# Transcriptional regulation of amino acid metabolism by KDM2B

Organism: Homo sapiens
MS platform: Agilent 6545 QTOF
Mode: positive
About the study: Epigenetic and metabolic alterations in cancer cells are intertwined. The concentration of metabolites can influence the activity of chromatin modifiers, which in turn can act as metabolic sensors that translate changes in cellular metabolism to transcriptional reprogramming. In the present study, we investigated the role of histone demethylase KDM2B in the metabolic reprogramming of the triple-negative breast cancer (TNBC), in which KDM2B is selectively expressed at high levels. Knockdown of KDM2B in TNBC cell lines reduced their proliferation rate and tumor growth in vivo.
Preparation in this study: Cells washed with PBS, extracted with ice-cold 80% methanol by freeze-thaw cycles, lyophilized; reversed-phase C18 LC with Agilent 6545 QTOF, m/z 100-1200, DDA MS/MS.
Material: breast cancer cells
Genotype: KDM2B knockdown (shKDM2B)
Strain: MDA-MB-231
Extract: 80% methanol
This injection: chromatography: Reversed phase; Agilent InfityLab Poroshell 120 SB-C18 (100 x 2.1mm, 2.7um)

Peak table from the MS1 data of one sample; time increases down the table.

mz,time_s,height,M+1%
581.8146,576,3.4e5,114
352.1314,576,2.3e5,-
346.2218,578,4.6e5,-
161.0959,578,2.7e5,-
773.9253,578,1.8e5,91
663.1310,579,1.6e5,49
662.8796,579,1.5e5,121
290.1955,579,3.8e5,-
228.1352,579,1.7e5,-
211.1322,579,1.5e5,-
183.0776,580,1.4e6,15
282.1331,580,8.9e5,15
237.0751,580,2.7e5,-
290.5968,580,2.4e5,61
440.1482,581,2.3e5,22
262.1641,581,4.2e5,-
213.1116,581,2.7e5,-
876.8818,581,1.6e5,86
218.1381,583,1.8e5,-
479.2848,584,7.6e5,27
195.0863,584,4.0e5,-
513.1467,584,3.6e5,24
169.0856,586,8.4e5,-
134.9963,586,4.8e5,-
141.0907,586,4.0e5,-
113.0598,586,3.9e5,-
360.2374,586,3.2e5,16
204.1225,586,2.6e5,19
358.2690,586,2.5e5,-
643.3430,586,1.7e5,61
107.0856,586,1.5e5,-
174.1848,586,7.5e5,-
232.1538,586,7.1e5,13
595.9881,586,1.8e5,83
957.9983,586,1.5e5,92
236.1849,587,1.2e6,11
357.2344,587,1.2e6,33
101.0600,587,1.1e6,-
208.1539,587,7.5e5,-
125.0960,587,5.9e5,-
131.1065,587,3.4e5,-
485.3072,587,2.4e5,86
696.4354,587,1.9e5,36
410.1372,587,1.9e5,26
348.7218,587,1.6e5,-
151.1115,588,5.2e5,-
258.1692,588,4.1e5,-
303.2266,588,2.1e5,-
93.0702,588,2.1e5,-
188.1639,588,1.5e5,-
246.2055,589,2.4e5,-
320.2061,589,2.2e5,-
213.1593,589,1.6e5,-
153.1270,589,1.6e5,-
186.1483,589,1.5e5,-
262.2372,589,4.4e5,-
404.2632,589,2.5e5,23
197.1166,589,1.6e5,-
211.0959,590,2.9e5,-
256.1538,590,1.8e5,-
139.0752,590,1.5e5,-
376.2322,591,4.6e5,24
348.2008,591,2.8e5,-
215.1271,592,4.8e5,-
337.2589,593,1.4e6,18
868.1371,593,6.4e5,131
309.2275,593,6.1e5,18
260.1852,593,5.5e5,13
555.2855,593,4.6e5,24
229.1427,593,2.2e5,-
276.1802,594,5.0e5,12
114.0550,594,2.9e5,-
248.1488,595,4.1e5,-
183.1012,595,1.6e5,-
518.2600,595,1.6e5,59
217.1432,596,1.1e6,12
189.1118,596,7.0e5,-
203.1275,596,5.1e5,-
211.0931,596,2.4e5,-
234.1693,596,1.7e5,-
243.0872,598,7.9e5,14
296.0837,598,7.6e5,13
290.1593,598,3.3e5,12
404.2268,598,1.5e5,-
288.1951,599,2.4e5,28
316.2266,600,1.7e5,-
377.0452,601,1.6e6,21
400.1211,601,1.4e6,24
379.2474,601,7.2e5,31
136.0212,601,3.7e5,-
454.9869,601,1.8e5,21
827.9303,601,3.7e5,78
486.0054,601,3.2e5,25
117.1023,602,4.5e5,-
234.2059,604,7.2e5,-
144.0653,604,1.9e5,-
101.0964,605,4.6e5,-
230.1743,605,2.9e5,-
195.1374,605,2.5e5,-
258.2057,605,2.3e5,-
